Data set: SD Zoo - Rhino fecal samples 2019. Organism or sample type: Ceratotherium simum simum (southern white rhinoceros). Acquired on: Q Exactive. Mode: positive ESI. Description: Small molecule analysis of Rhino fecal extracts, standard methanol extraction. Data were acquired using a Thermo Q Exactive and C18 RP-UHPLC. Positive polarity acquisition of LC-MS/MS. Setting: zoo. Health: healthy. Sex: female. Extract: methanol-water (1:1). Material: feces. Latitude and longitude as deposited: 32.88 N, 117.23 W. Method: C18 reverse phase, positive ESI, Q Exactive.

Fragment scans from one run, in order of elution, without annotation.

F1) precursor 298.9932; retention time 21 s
[55.055,0.63]
[59.049,0.33]
[83.049,0.47]
[84.081,0.32]
[87.044,0.41]
[101.060,1.00]
[110.071,0.55]
[118.086,0.80]
[149.896,0.35]
[163.086,0.38]
[198.076,0.65]
[199.108,0.51]
[232.907,0.37]
[246.984,0.36]
[281.114,0.95]
[281.149,0.71]

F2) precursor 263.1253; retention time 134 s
[64.977,0.09]
[73.912,0.05]
[89.973,0.06]
[116.071,0.12]
[120.081,0.11]
[263.125,1.00]

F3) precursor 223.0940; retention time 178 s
[62.959,0.06]
[81.069,0.06]
[95.086,0.13]
[176.980,0.16]
[223.094,1.00]

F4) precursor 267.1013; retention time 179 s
[107.049,0.41]
[119.049,0.06]
[131.049,0.08]
[145.065,0.18]
[149.059,0.05]
[173.060,0.08]
[179.086,0.08]
[197.097,0.06]
[207.080,0.22]
[209.079,0.05]
[210.066,0.06]
[221.096,0.31]
[221.115,0.06]
[225.091,0.72]
[226.095,0.06]
[239.106,0.14]
[249.090,0.41]
[267.099,1.00]

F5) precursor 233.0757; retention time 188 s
[84.960,0.10]
[91.865,0.06]
[159.116,0.09]
[173.134,0.08]
[195.063,0.07]
[215.066,0.16]
[233.076,1.00]

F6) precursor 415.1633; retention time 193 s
[209.048,0.03]
[227.059,0.27]
[245.069,1.00]
[246.073,0.05]
[263.080,0.54]
[415.164,0.27]

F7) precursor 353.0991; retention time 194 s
[84.081,0.05]
[113.075,0.03]
[196.097,0.07]
[222.263,0.03]
[289.190,0.03]
[353.099,1.00]

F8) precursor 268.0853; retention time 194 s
[107.049,0.09]
[123.044,0.02]
[145.065,0.03]
[147.044,0.02]
[171.033,0.05]
[189.043,0.05]
[209.048,0.04]
[221.095,0.04]
[225.092,0.02]
[227.059,0.39]
[228.062,0.02]
[245.069,1.00]
[246.073,0.06]
[249.090,0.03]
[250.094,0.03]
[263.080,0.45]

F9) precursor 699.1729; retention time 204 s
[69.060,0.04]
[91.865,0.06]
[91.871,0.04]
[237.970,0.04]
[246.845,0.04]
[249.043,0.10]
[267.054,0.05]
[325.075,0.39]
[326.076,0.04]
[343.085,0.47]
[344.088,0.08]
[369.065,0.81]
[370.067,0.07]
[387.074,1.00]
[388.077,0.06]
[587.206,0.04]
[638.406,0.04]
[676.453,0.04]

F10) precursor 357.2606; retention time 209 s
[74.050,0.07]
[89.906,0.06]
[98.080,0.07]
[183.204,0.08]
[209.078,0.12]
[357.261,1.00]

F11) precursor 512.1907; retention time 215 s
[64.979,0.06]
[97.862,0.07]
[229.269,0.07]
[423.122,1.00]
[424.125,0.21]
[436.935,0.08]
[441.130,0.32]
[442.135,0.10]
[459.143,0.28]
[477.158,0.11]

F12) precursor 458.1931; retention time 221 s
[80.964,0.06]
[275.057,0.36]
[353.329,0.07]
[458.193,1.00]

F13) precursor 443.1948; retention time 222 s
[52.053,0.02]
[55.006,0.02]
[123.041,0.03]
[130.120,0.02]
[160.097,0.05]
[241.075,0.26]
[259.085,1.00]
[260.088,0.07]
[277.096,0.70]
[277.126,0.03]
[278.098,0.03]
[297.278,0.03]
[443.192,0.28]

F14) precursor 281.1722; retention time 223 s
[69.962,0.06]
[158.878,0.08]
[241.075,0.26]
[259.085,0.48]
[263.070,0.15]
[266.927,0.09]
[266.957,0.07]
[277.096,0.35]
[281.172,1.00]

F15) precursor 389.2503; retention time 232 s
[63.071,0.06]
[104.070,0.07]
[126.099,0.08]
[389.250,1.00]

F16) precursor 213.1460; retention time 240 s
[56.965,0.10]
[66.086,0.05]
[84.960,0.10]
[91.100,0.06]
[129.038,0.08]
[189.184,0.06]
[201.096,0.13]
[213.146,1.00]

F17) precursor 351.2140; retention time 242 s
[62.047,0.05]
[64.973,0.04]
[83.003,0.07]
[106.960,0.06]
[119.953,0.05]
[123.042,0.07]
[268.270,0.07]
[289.317,0.06]
[341.155,0.06]
[351.214,1.00]

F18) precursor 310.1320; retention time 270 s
[81.070,0.03]
[95.086,0.04]
[105.070,0.02]
[109.065,0.02]
[109.101,0.03]
[133.102,0.02]
[213.079,0.07]
[231.091,0.06]
[239.095,0.08]
[251.095,0.09]
[257.105,0.06]
[269.106,0.45]
[270.110,0.02]
[287.116,1.00]
[288.119,0.06]
[305.127,0.97]
[306.130,0.03]
[310.131,0.02]

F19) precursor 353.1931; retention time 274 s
[104.949,0.07]
[129.091,0.07]
[193.084,0.08]
[209.076,0.08]
[255.786,0.07]
[261.174,0.08]
[308.705,0.08]
[353.193,1.00]

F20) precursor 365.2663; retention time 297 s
[126.053,0.12]
[240.232,0.06]
[262.214,0.08]
[307.273,0.10]
[365.268,1.00]

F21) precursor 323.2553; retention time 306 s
[76.891,0.08]
[95.085,0.07]
[235.131,0.09]
[265.105,0.15]
[323.255,1.00]

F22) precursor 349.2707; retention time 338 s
[293.210,0.11]
[349.271,1.00]

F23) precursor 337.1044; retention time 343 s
[64.977,0.08]
[102.857,0.06]
[335.068,0.08]
[337.103,1.00]

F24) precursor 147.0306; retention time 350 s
[64.927,0.02]
[97.007,0.04]
[122.019,0.05]
[123.964,0.13]
[124.015,1.00]
[142.025,0.12]
[147.031,0.04]

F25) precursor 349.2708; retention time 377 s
[85.927,0.05]
[122.148,0.05]
[169.168,0.06]
[254.750,0.05]
[287.301,0.05]
[349.271,1.00]

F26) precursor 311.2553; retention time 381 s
[123.042,0.45]
[179.068,0.11]
[181.083,0.15]
[193.083,0.12]
[209.831,0.07]
[237.109,0.19]
[253.138,0.07]
[311.255,1.00]

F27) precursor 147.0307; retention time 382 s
[64.927,0.03]
[97.008,0.04]
[119.086,0.03]
[122.019,0.07]
[123.964,0.21]
[124.015,1.00]
[142.026,0.12]
[147.031,0.04]

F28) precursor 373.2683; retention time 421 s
[283.263,0.35]
[284.267,0.14]
[349.860,0.06]
[373.269,1.00]

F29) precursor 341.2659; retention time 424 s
[71.955,0.03]
[95.085,0.04]
[114.948,0.04]
[123.042,0.11]
[137.057,0.04]
[179.068,0.05]
[181.083,0.05]
[209.079,0.08]
[267.119,0.05]
[314.371,0.05]
[341.266,1.00]

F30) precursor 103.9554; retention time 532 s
[58.066,0.11]
[60.081,0.06]
[62.929,1.00]
[70.064,0.04]

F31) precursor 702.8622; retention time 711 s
[76.021,0.03]
[90.977,0.43]
[158.964,0.52]
[183.878,0.04]
[207.771,0.04]
[226.951,1.00]
[243.898,0.04]
[294.939,0.04]
[362.926,0.10]
[366.104,0.04]
[456.106,0.04]

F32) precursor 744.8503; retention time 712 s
[64.978,0.46]
[67.883,0.05]
[74.928,0.04]
[86.903,0.05]
[90.976,0.08]
[144.839,0.06]
[146.070,0.05]
[157.910,0.05]
[158.964,0.07]
[200.952,1.00]
[336.926,0.22]
[404.915,0.09]
[471.901,0.07]
